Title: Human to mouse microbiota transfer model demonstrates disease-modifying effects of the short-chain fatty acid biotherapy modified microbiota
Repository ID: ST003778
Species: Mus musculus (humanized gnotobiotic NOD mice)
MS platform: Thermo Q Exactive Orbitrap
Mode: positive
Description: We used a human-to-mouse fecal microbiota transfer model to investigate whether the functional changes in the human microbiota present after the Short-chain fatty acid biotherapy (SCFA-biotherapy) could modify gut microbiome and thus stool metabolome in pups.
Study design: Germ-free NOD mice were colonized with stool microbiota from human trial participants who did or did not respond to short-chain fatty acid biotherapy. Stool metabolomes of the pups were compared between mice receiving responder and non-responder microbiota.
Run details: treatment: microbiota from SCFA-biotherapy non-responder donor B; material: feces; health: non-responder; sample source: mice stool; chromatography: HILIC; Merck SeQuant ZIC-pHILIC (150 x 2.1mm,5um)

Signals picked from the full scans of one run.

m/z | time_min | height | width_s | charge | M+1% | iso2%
366.1310 | 12.59 | 1.4e6 | 15 | - | - | -
312.1559 | 12.59 | 1.3e6 | 19 | - | - | -
209.1219 | 12.59 | 1.2e6 | 23 | - | - | -
219.1343 | 12.61 | 2.9e6 | 27 | - | - | -
427.2446 | 12.61 | 1.4e6 | 11 | - | - | -
200.1765 | 12.61 | 1.2e6 | 24 | - | - | -
302.1363 | 12.62 | 4.9e6 | 24 | 1 | 13 | -
367.1504 | 12.62 | 2.2e6 | 33 | - | - | -
381.1652 | 12.62 | 2.1e6 | 41 | - | - | -
197.1009 | 12.62 | 1.4e6 | 13 | - | - | -
284.0997 | 12.64 | 4.6e6 | 19 | - | - | -
222.0977 | 12.64 | 4.5e6 | 44 | - | - | -
327.1576 | 12.64 | 2.2e6 | 15 | - | - | -
246.0376 | 12.64 | 1.4e6 | 18 | - | - | -
422.1661 | 12.64 | 1.2e6 | 24 | - | - | -
116.0639 | 12.65 | 5.6e6 | 13 | - | - | -
244.1295 | 12.65 | 3.7e6 | 21 | - | - | -
138.0527 | 12.65 | 3.2e6 | 15 | - | - | -
162.0554 | 12.65 | 2.7e6 | 15 | - | - | -
116.1035 | 12.65 | 2.5e6 | 13 | - | - | -
116.0893 | 12.65 | 2.2e6 | 4 | - | - | -
314.2081 | 12.65 | 1.3e6 | 32 | - | - | -
200.0277 | 12.65 | 1.2e6 | 11 | - | - | -
231.1344 | 12.67 | 4.8e6 | 11 | - | - | -
118.0747 | 12.67 | 3.8e6 | 14 | - | - | -
117.0681 | 12.67 | 3.2e6 | 15 | - | - | -
371.1818 | 12.67 | 1.4e6 | 18 | - | - | -
289.1393 | 12.68 | 3.6e6 | 29 | - | - | -
322.1885 | 12.68 | 2.9e6 | 18 | - | - | -
390.1877 | 12.68 | 2.6e6 | 14 | - | - | -
224.0558 | 12.68 | 2.2e6 | 15 | - | - | -
176.1286 | 12.68 | 2.1e6 | 14 | - | - | -
187.0585 | 12.68 | 1.7e6 | 25 | - | - | -
354.0575 | 12.68 | 1.3e6 | 17 | - | - | -
219.1067 | 12.68 | 1.2e6 | 26 | - | - | -
116.0621 | 12.70 | 6.1e6 | 17 | - | - | -
240.1344 | 12.70 | 3.4e6 | 18 | - | - | -
259.0924 | 12.70 | 2.6e6 | 30 | - | - | -
229.1550 | 12.70 | 1.9e6 | 14 | - | - | -
295.1274 | 12.70 | 1.7e6 | 31 | - | - | -
